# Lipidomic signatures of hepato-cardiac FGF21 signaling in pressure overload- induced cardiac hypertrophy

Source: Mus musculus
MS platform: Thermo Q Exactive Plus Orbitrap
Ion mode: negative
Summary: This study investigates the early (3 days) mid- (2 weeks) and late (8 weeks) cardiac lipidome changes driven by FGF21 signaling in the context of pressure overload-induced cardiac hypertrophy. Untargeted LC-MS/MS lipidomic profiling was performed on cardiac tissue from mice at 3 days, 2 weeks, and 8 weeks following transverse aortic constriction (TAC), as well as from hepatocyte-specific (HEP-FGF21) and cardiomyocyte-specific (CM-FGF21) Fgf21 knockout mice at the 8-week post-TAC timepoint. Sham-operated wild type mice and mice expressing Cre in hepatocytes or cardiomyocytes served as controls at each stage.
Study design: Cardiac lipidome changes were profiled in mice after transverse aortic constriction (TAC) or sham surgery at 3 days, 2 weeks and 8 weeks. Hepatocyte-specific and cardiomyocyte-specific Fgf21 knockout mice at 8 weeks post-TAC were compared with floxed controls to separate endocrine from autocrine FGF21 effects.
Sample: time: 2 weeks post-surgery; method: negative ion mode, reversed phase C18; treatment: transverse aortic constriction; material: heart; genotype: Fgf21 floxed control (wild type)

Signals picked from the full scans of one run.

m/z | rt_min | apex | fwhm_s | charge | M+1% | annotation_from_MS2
219.832 | 0.51 | 4.5e5 | 2 | - | - |
180.972 | 0.55 | 1.8e6 | 6 | - | - |
206.988 | 0.55 | 6.9e5 | 8 | - | - |
159.007 | 0.58 | 7.4e6 | 8 | - | - |
159.974 | 0.58 | 1.7e6 | 10 | - | - |
247.022 | 0.58 | 6.8e5 | 8 | - | - |
156.980 | 0.58 | 6.2e5 | 6 | - | - |
187.096 | 0.58 | 4.5e5 | 8 | - | - |
158.976 | 0.61 | 3.8e7 | 8 | 1 | 3 |
272.959 | 0.61 | 1.3e7 | 6 | 1 | 22 |
159.978 | 0.61 | 4.6e6 | 9 | 1 | 14 |
160.934 | 0.61 | 1.6e6 | 6 | - | - |
173.029 | 0.61 | 1.0e6 | 8 | - | - |
206.972 | 0.61 | 4.8e5 | 9 | - | - |
178.977 | 0.61 | 3.6e5 | 11 | - | - |
386.940 | 0.65 | 1.0e6 | 7 | 1 | 39 |
307.907 | 0.65 | 7.6e5 | 14 | - | - |
162.892 | 0.65 | 4.6e5 | 11 | - | - |
242.906 | 0.65 | 4.5e5 | 5 | - | - |
393.102 | 0.73 | 2.4e6 | 5 | 1 | 15 |
220.146 | 0.73 | 4.8e5 | 5 | 1 | 9 |
297.153 | 0.73 | 4.5e5 | 7 | 1 | 14 |
309.171 | 0.73 | 4.2e5 | 5 | 1 | 19 |
293.176 | 0.75 | 2.3e7 | 5 | 1 | 19 |
236.105 | 0.75 | 3.1e6 | 5 | 1 | 13 |
431.184 | 0.75 | 2.8e6 | 5 | 1 | 20 |
207.138 | 0.75 | 2.7e6 | 5 | 1 | 14 |
239.129 | 0.75 | 2.4e6 | 5 | 1 | 12 |
221.154 | 0.75 | 1.5e6 | 5 | 1 | 13 |
195.138 | 0.75 | 1.0e6 | 5 | 1 | 15 |
186.103 | 0.75 | 3.8e5 | 5 | - | - |
201.858 | 0.76 | 1.9e6 | 19 | - | - |
258.901 | 0.77 | 3.0e6 | 19 | - | - |
198.864 | 0.78 | 9.6e5 | 19 | - | - |
259.901 | 0.78 | 6.6e5 | 15 | - | - |
200.858 | 0.79 | 8.5e6 | 20 | - | - |
202.856 | 0.79 | 5.2e5 | 19 | 1 | 7 |
311.169 | 0.80 | 1.4e6 | 7 | 1 | 19 | C17H27O3S-
215.845 | 0.80 | 3.6e5 | 13 | - | - |
199.850 | 0.82 | 8.5e5 | 17 | - | - |
586.316 | 0.85 | 4.0e5 | 6 | 1 | 37 | LPC 20:5, C28H48NO7P [M+HCOO]-
251.202 | 0.86 | 4.4e5 | 6 | 1 | 16 |
484.328 | 0.88 | 4.8e5 | 6 | 1 | 26 |
295.228 | 0.88 | 3.9e5 | 7 | 1 | 18 |
325.185 | 0.90 | 1.2e6 | 8 | 1 | 19 | C18H29O3S-
612.331 | 0.92 | 1.2e7 | 6 | 1 | 33 | LPC 22:6, C30H50NO7P [M+HCOO]-
186.103 | 0.92 | 5.0e5 | 10 | - | - |
215.845 | 0.92 | 4.1e5 | 23 | - | - |
524.279 | 0.96 | 9.5e6 | 6 | 1 | 28 | LPE 22:6, C27H44NO7P [M-H]-
508.268 | 0.96 | 1.5e6 | 8 | 1 | 24 |
159.974 | 0.97 | 4.7e5 | 26 | - | - |
588.331 | 0.99 | 3.2e6 | 8 | 1 | 30 | LPC 20:4, C28H50NO7P [M+HCOO]-
538.315 | 0.99 | 5.8e5 | 7 | 1 | 25 |
552.274 | 1.01 | 4.3e5 | 6 | 1 | 33 |
614.347 | 1.01 | 4.1e5 | 8 | 1 | 37 | LPC 22:5, C30H52NO7P [M+HCOO]-
500.279 | 1.02 | 1.2e6 | 6 | 1 | 23 |
339.200 | 1.02 | 7.3e5 | 8 | 1 | 25 |
504.310 | 1.02 | 3.8e5 | 8 | 1 | 27 | C25H47NO7P-
564.331 | 1.04 | 2.5e7 | 8 | 1 | 28 | LPC 18:2, C26H50NO7P [M+HCOO]-
422.328 | 1.05 | 4.2e5 | 7 | 1 | 26 |
476.279 | 1.07 | 1.2e6 | 8 | 1 | 28 | LPE 18:2, C23H44NO7P [M-H]-
193.926 | 1.07 | 4.0e5 | 27 | - | - |
279.233 | 1.08 | 6.8e5 | 6 | 1 | 21 |
468.333 | 1.08 | 6.4e5 | 6 | 1 | 27 |
590.347 | 1.11 | 7.1e5 | 9 | 1 | 30 | LPC 20:3, C28H52NO7P [M+HCOO]-
258.901 | 1.12 | 1.7e6 | 8 | 1 | 4 |
201.858 | 1.14 | 1.3e6 | 8 | 1 | 6 |
259.901 | 1.14 | 3.8e5 | 8 | 1 | 9 |
199.850 | 1.17 | 6.4e5 | 3 | - | - |
464.278 | 1.18 | 3.6e6 | 7 | 1 | 22 |
473.283 | 1.21 | 7.4e5 | 7 | 1 | 33 |
193.926 | 1.24 | 4.5e5 | 5 | - | - |
159.974 | 1.24 | 3.9e5 | 4 | - | - |
540.331 | 1.25 | 8.8e7 | 7 | 1 | 27 |
480.310 | 1.25 | 1.6e6 | 7 | 1 | 26 |
1035.664 | 1.25 | 1.6e6 | 6 | 1 | 54 |
174.955 | 1.25 | 9.6e5 | 79 | - | - |
689.260 | 1.25 | 5.8e5 | 8 | 1 | 38 |
654.310 | 1.25 | 5.4e5 | 7 | 1 | 36 |
688.262 | 1.25 | 5.3e5 | 8 | - | - |
444.334 | 1.25 | 5.0e5 | 7 | - | - |
255.233 | 1.28 | 6.9e5 | 7 | - | - |
566.347 | 1.30 | 7.4e6 | 11 | 1 | 28 | LPC 18:1, C26H52NO7P [M+HCOO]-
452.279 | 1.33 | 3.1e6 | 7 | 1 | 22 | LPE 16:0, C21H44NO7P [M-H]-
470.349 | 1.35 | 5.8e5 | 7 | 1 | 27 |
281.249 | 1.35 | 5.2e5 | 7 | 1 | 26 |
478.294 | 1.40 | 6.9e5 | 8 | 1 | 24 | LPE 18:1, C23H46NO7P [M-H]-
258.901 | 1.42 | 1.9e6 | 6 | - | - |
199.850 | 1.46 | 6.8e5 | 11 | - | - |
554.347 | 1.49 | 1.5e6 | 7 | 1 | 26 |
526.352 | 1.50 | 4.6e5 | 8 | 1 | 26 |
436.284 | 1.53 | 8.0e5 | 7 | 1 | 23 |
462.300 | 1.61 | 3.8e5 | 7 | 1 | 29 |
200.858 | 1.62 | 5.9e6 | 23 | - | - |
258.901 | 1.62 | 2.1e6 | 17 | - | - |
201.858 | 1.62 | 1.4e6 | 23 | - | - |
198.864 | 1.62 | 6.4e5 | 23 | - | - |
259.901 | 1.62 | 4.8e5 | 23 | - | - |
199.850 | 1.65 | 7.2e5 | 13 | 1 | 24 |
1091.727 | 1.77 | 5.7e5 | 6 | 1 | 72 |
